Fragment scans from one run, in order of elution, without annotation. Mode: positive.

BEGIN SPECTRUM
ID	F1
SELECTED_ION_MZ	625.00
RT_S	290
mass         Abund
=========================
84.9599      53
97.9692      14
127.1232     17
140.0691     13
149.0232     57
201.0468     34
207.0651     12
209.2010     43
247.0585     24
255.0656     56
269.0820     23
279.0941     36
305.1000     100
306.1033     12
307.1518     17
309.1673     17
337.1448     20
365.1939     53
450.2923     25
509.2931     58
523.2735     15
562.3943     36
END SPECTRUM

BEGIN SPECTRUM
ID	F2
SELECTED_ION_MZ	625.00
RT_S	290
mass         Abund
=========================
84.9599      51
91.0546      14
97.9692      14
127.1228     16
149.0237     59
201.0473     33
209.2012     48
247.0582     26
255.0657     40
269.0819     18
279.0937     32
305.0996     100
307.1527     15
309.1679     16
337.1435     20
365.1939     60
450.2926     27
509.2928     64
510.2958     14
523.2734     19
562.3942     46
563.3971     15
END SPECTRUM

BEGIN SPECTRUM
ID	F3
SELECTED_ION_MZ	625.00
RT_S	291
mass         Abund
=========================
84.9599      54
97.9691      16
127.1233     17
149.0236     56
201.0473     35
209.2015     53
247.0589     23
255.0655     27
279.0941     38
305.0999     100
306.1034     14
307.1523     19
309.1669     16
337.1438     23
365.1929     72
366.1995     15
450.2944     21
509.2928     68
510.2957     14
523.2717     21
562.3945     56
563.3986     13
END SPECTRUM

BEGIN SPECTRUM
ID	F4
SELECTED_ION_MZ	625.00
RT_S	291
mass         Abund
=========================
84.9600      59
91.0550      15
97.9697      16
127.1236     16
145.0762     15
149.0239     49
201.0466     42
209.2020     59
247.0597     22
255.0654     16
279.0947     45
305.1003     89
307.1516     22
309.1692     19
337.1429     32
365.1938     100
366.1978     18
450.2950     18
509.2937     63
523.2725     23
562.3940     67
563.3959     17
END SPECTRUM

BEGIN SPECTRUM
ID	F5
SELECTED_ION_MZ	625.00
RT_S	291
mass         Abund
=========================
84.9602      59
91.0548      13
97.9686      12
127.1236     15
149.0236     35
201.0471     36
209.2013     49
247.0577     14
279.0935     46
301.0778     13
305.1004     56
307.1511     25
309.1674     17
337.1431     45
365.1936     100
366.1963     18
435.2602     14
443.1362     14
509.2936     56
523.2730     25
562.3939     74
563.3969     19
END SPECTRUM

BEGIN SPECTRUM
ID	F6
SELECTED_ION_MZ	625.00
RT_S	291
mass         Abund
=========================
84.9601      59
91.0546      19
97.9690      15
127.1229     14
140.0688     13
149.0238     24
201.0481     39
209.2009     41
279.0936     46
305.0996     28
307.1519     22
309.1654     14
337.1421     50
365.1931     100
366.1965     18
435.2577     12
443.1371     16
447.2368     13
509.2930     43
523.2742     23
562.3936     83
563.3981     21
END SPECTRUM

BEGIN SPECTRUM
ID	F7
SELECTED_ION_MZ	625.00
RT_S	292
mass         Abund
=========================
84.9600      64
91.0548      18
97.9693      17
140.0686     16
149.0234     17
201.0471     35
209.2023     35
279.0938     43
307.1516     27
337.1418     49
347.1837     14
365.1931     100
366.1964     18
435.2569     14
443.1368     17
447.2385     18
475.2338     16
509.2931     48
523.2733     25
547.3703     14
562.3925     81
563.3971     24
END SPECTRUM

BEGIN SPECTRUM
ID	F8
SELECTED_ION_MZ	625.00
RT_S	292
mass         Abund
=========================
84.9599      67
91.0544      18
97.9688      13
140.0692     15
149.0243     13
201.0473     43
209.2023     25
233.2012     13
279.0942     45
307.1531     22
337.1433     39
347.1844     13
365.1936     100
366.1979     16
443.1382     13
447.2377     27
475.2327     21
509.2933     53
523.2742     20
547.3701     15
562.3942     65
563.3970     18
END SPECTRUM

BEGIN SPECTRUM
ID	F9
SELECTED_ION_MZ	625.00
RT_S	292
mass         Abund
=========================
77.0384      12
84.9601      57
91.0537      14
97.9689      14
140.0685     12
151.1226     14
201.0469     39
209.2014     15
233.2014     20
279.0952     42
307.1519     23
337.1419     23
365.1938     100
366.1973     15
447.2369     34
475.2337     31
509.2934     58
515.2272     19
523.2747     24
547.3689     13
562.3926     45
563.3987     12
END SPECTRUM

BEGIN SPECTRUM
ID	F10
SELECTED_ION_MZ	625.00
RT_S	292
mass         Abund
=========================
77.0387      10
84.9601      47
91.0544      12
97.9692      13
151.1227     17
201.0469     35
233.2016     31
279.0938     34
307.1518     22
311.1830     10
337.1437     12
361.2202     10
365.1935     100
366.1970     17
447.2376     38
475.2328     32
483.1867     11
509.2927     52
515.2251     18
523.2738     18
547.3675     13
562.3932     24
END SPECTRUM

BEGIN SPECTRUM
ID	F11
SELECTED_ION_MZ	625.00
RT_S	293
mass         Abund
=========================
69.0457      11
84.9599      47
91.0540      11
97.9693      14
151.1232     23
201.0468     28
233.2012     45
279.0949     34
301.1029     13
307.1524     20
347.1830     10
361.2211     11
365.1938     100
366.1978     20
447.2376     34
450.2948     13
475.2327     32
509.2929     47
515.2261     16
523.2739     17
547.3694     12
562.3945     14
END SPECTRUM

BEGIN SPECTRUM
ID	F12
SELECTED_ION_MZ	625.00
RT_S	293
mass         Abund
=========================
69.0451      13
77.0391      9
84.9603      44
91.0535      9
97.9692      12
140.0688     10
151.1230     29
201.0464     28
233.2016     56
279.0940     29
307.1507     19
347.1848     10
361.2205     10
365.1934     100
366.1974     18
447.2371     25
450.2938     15
475.2332     24
509.2930     40
515.2255     13
523.2731     17
547.3711     12
END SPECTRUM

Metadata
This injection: method: UPLC T3 column, positive mode, Q-TOF DIA; run type: pooled QC
Dataset: CoverCrop RootExudates LCMS/MS DIA
Tags: cover crops, root exudates
MassIVE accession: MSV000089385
